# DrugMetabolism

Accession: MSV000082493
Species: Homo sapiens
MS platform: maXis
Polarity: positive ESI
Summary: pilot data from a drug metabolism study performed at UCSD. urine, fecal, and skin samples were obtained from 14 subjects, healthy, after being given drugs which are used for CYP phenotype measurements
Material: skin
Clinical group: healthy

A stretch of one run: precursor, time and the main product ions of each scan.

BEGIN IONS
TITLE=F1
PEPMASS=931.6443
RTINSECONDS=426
101.0880 2
157.1185 2
159.1327 4
175.1295 4
215.1376 1
225.1831 2
302.2106 2
447.2870 2
505.3376 4
621.4362 2
679.4667 2
737.4994 2
738.5055 2
927.6065 2
929.1600 10
929.6217 2
929.6761 10
931.6432 100
END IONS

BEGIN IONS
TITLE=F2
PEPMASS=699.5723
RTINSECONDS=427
99.0782 6
108.0826 24
115.0697 11
117.0857 31
137.1021 13
157.1164 7
159.1345 8
166.1258 12
175.1303 31
195.1444 4
233.1724 14
247.8351 3
265.1847 5
349.2776 5
541.3928 6
696.9965 5
697.4977 5
699.5737 100
END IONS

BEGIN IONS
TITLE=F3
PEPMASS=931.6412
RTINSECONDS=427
99.0731 2
117.0878 2
159.1327 3
186.1221 2
217.1787 2
233.1730 2
236.1648 2
244.1628 2
273.1859 2
360.2496 2
737.5044 2
795.5350 2
796.5420 2
927.2715 2
927.9521 2
929.1666 11
929.6718 16
931.6448 100
END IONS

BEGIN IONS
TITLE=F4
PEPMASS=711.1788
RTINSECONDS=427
99.0736 46
108.0800 29
115.0725 39
117.0865 64
137.1009 62
157.1000 35
159.1366 47
166.1235 76
175.1299 100
195.1455 51
206.1344 27
224.1647 29
233.1729 58
273.1849 45
302.7043 26
365.1349 59
366.1384 87
447.2853 38
END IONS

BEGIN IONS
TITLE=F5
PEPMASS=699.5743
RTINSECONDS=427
79.0564 5
87.0367 7
89.0531 7
101.0906 16
115.0700 12
117.0858 52
133.0800 5
137.1009 9
157.1197 9
159.1327 9
166.1216 5
175.1301 30
178.1261 11
224.1667 10
233.1747 21
425.2961 5
578.5401 5
699.5721 100
END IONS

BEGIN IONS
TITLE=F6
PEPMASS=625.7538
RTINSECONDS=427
287.9457 2
289.9437 2
331.9522 2
393.9713 3
455.9841 3
475.9929 3
477.9891 3
540.0059 8
541.0052 3
558.0155 3
622.0290 100
623.0312 66
624.0335 11
END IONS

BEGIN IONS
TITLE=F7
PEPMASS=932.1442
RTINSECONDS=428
99.0759 2
117.0843 3
157.1059 2
159.1347 4
175.1261 2
186.1210 3
215.1457 2
447.2955 3
505.3364 2
621.4195 1
679.4614 1
680.4810 1
737.4951 2
795.5473 2
929.1679 15
929.6753 13
930.1656 10
932.1464 100
END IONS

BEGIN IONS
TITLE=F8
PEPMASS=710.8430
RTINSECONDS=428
87.0386 35
101.0899 24
108.0813 32
115.0695 20
117.0858 55
137.1031 57
159.1370 23
166.1264 26
175.1302 81
186.1234 29
195.1469 31
195.8051 21
206.1382 23
215.1411 20
233.1734 39
291.2156 29
365.1375 100
366.1373 47
END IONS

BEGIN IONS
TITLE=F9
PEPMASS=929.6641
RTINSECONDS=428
118.0892 13
159.1339 56
186.1242 17
204.1541 15
217.1791 13
389.2744 14
447.2894 15
563.3726 23
564.3810 13
621.4201 19
622.4056 17
679.4453 18
737.5077 20
925.6495 20
926.9445 14
927.2714 24
927.5934 21
929.6713 100
END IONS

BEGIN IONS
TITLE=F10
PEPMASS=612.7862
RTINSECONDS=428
108.0810 46
115.0732 15
117.0860 100
137.0990 20
166.1215 20
175.1309 69
186.1248 26
195.1442 35
215.1551 24
224.1685 20
233.1734 57
244.1658 21
253.1879 18
389.2506 20
447.2863 16
563.3565 15
603.4088 15
610.9324 20
END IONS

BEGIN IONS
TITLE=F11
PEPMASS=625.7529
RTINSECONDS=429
247.9318 3
331.9514 2
351.9586 2
393.9684 2
475.9913 3
477.9898 4
540.0045 9
558.0162 3
622.0278 100
623.0327 69
624.0330 12
END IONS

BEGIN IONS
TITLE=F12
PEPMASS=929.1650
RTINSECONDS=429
117.0841 32
157.1188 44
159.1319 58
175.1275 36
186.1194 32
217.1766 26
505.3305 29
563.3746 34
680.4594 31
737.5023 63
795.5455 40
853.5861 33
924.6336 26
925.1293 87
925.6392 30
926.1414 25
927.2640 42
929.1656 100
END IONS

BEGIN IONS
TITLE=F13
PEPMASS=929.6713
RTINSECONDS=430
101.0899 53
159.1343 30
175.1307 47
177.1170 26
186.1235 24
196.1478 21
215.1354 34
233.1678 38
389.2489 33
505.3350 46
563.3738 22
679.4676 45
911.6248 26
927.2604 24
927.2883 23
927.6075 33
927.9460 32
929.6733 100
END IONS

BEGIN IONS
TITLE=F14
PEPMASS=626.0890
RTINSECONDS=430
540.0070 2
541.0095 3
622.0252 18
623.0314 100
624.0331 20
END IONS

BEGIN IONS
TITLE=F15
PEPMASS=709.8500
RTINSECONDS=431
87.0380 33
108.0793 20
115.0693 13
117.0864 81
137.1011 39
166.1237 38
175.1304 54
186.1208 13
195.1476 46
195.8015 25
206.1362 25
215.1479 25
217.1808 13
233.1738 32
244.1623 20
365.1344 100
366.1394 36
563.3760 18
END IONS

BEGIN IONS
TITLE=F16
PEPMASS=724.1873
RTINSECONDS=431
89.0561 20
99.0787 23
101.0915 53
108.0804 21
117.0861 73
133.0808 32
159.1348 39
175.1277 100
193.7730 37
213.7856 23
217.1795 29
232.1118 40
233.1750 56
539.2780 23
551.3237 33
554.3681 18
608.3989 21
663.4664 39
END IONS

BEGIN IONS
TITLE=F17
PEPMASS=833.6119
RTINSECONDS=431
117.0879 8
137.1063 7
159.1355 26
175.1307 15
255.2257 13
291.2225 7
399.3939 7
441.3016 7
801.0925 8
829.5745 38
829.6382 39
830.0742 17
830.5666 14
830.6373 31
831.4300 8
831.6533 25
831.7121 9
833.6128 100
END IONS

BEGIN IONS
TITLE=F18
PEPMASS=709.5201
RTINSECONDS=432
108.0806 48
115.0721 20
117.0861 84
137.1027 18
157.1199 21
166.1226 32
175.1304 51
186.1218 23
195.1447 16
195.8015 22
215.1446 22
233.1709 38
244.1639 20
253.8435 17
291.2160 28
365.1346 100
366.1360 27
621.4182 17
END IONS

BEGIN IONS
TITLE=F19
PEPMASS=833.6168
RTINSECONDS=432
117.0849 18
159.1347 12
175.1304 8
196.1517 6
207.1410 8
247.8307 7
255.2395 8
262.7218 6
283.2477 6
398.3719 6
789.4995 6
829.5662 9
829.6400 31
830.0750 14
830.5887 6
830.6343 26
831.6528 23
833.6075 100
END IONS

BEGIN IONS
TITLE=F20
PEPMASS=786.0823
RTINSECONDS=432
101.0901 26
117.0870 100
118.0935 16
133.0824 21
159.1341 62
160.1386 39
175.1252 31
175.1466 28
177.1133 19
215.1446 26
217.1776 59
233.1775 40
273.1854 21
291.2116 17
397.3847 25
783.6481 18
783.8634 15
784.0246 17
END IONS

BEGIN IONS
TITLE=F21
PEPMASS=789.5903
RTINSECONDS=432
87.0732 7
99.0760 10
101.0899 11
108.0802 10
117.0864 26
159.1335 27
175.1289 11
217.1826 17
233.1738 13
234.1738 5
273.1917 7
283.2765 7
291.2209 5
445.2398 8
785.6130 20
786.6114 9
787.6221 21
789.5887 100
END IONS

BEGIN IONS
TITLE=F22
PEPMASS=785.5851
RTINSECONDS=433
87.0354 23
87.0758 48
89.0528 27
99.0763 22
101.0912 72
117.0874 100
157.1271 22
159.1359 72
175.1313 65
203.0864 24
217.1760 84
233.1720 72
236.1678 38
327.2058 30
397.3781 25
445.2391 34
733.0729 22
783.8790 42
END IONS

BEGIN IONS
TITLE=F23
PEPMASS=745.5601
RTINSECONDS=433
87.0396 6
108.0764 8
117.0882 8
137.1008 6
166.1248 6
175.1332 12
204.1611 4
207.1440 4
233.1292 6
233.1696 6
255.2274 4
281.1214 6
291.2229 8
398.3885 5
741.6093 7
743.5179 4
743.6010 37
745.5591 100
END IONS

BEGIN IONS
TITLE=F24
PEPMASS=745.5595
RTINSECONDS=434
87.0406 4
108.0813 5
117.0849 6
159.1324 9
175.1277 12
186.1189 5
233.1706 11
238.9813 4
243.1670 5
294.2533 4
319.1833 4
337.0952 4
348.9063 4
658.4888 5
741.5990 6
742.6024 7
743.5956 25
745.5578 100
END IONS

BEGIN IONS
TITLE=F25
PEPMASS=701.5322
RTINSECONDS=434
87.0392 19
99.0725 20
101.0902 14
108.0809 37
115.0694 33
117.0858 97
137.1024 19
157.1184 17
159.1350 11
166.1232 27
175.1297 100
176.1344 12
195.1487 15
204.1530 15
233.1729 47
291.2150 21
699.5743 30
701.5341 89
END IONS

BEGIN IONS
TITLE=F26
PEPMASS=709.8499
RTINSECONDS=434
108.0797 32
115.0696 22
117.0864 40
137.1032 37
157.1195 21
159.1342 22
166.1260 39
175.1277 44
195.1425 36
195.8008 17
207.1449 20
233.1721 18
273.1876 30
365.1378 100
366.1400 34
367.1397 17
447.2950 24
505.3284 23
END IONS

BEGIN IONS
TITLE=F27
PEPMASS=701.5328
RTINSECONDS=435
99.0727 11
101.0911 12
108.0812 18
115.0706 11
117.0869 67
118.0902 9
137.1028 22
157.1201 9
166.1249 11
175.1295 49
195.1478 15
233.1727 47
234.1774 7
262.1959 9
291.2176 23
365.1278 7
699.5670 12
701.5337 100
END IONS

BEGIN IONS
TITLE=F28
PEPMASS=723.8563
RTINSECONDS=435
115.0696 27
117.0850 65
157.1207 48
159.1331 30
175.1314 78
213.1179 31
233.1732 34
244.1651 23
256.2321 23
291.2174 36
327.2005 36
397.3921 22
410.7743 22
495.2652 44
551.3218 35
597.3149 23
663.4579 100
664.4563 29
END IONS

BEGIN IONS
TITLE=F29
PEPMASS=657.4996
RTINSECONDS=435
81.0262 9
117.0835 12
159.1367 11
175.1346 9
217.1734 10
244.1670 7
261.1295 10
263.2556 7
285.0937 10
303.2053 8
309.2291 7
365.1905 7
389.2932 8
393.2433 10
503.2914 7
541.4197 8
655.5470 43
657.5057 100
END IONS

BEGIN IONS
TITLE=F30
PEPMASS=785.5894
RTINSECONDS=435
87.0729 46
101.0910 53
117.0859 100
137.1049 20
157.1203 27
159.1362 99
160.1311 14
166.1335 23
175.1307 84
217.1727 25
218.1828 14
231.1599 19
233.1734 50
236.1707 20
291.2132 33
349.2488 16
783.5364 18
783.8762 25
END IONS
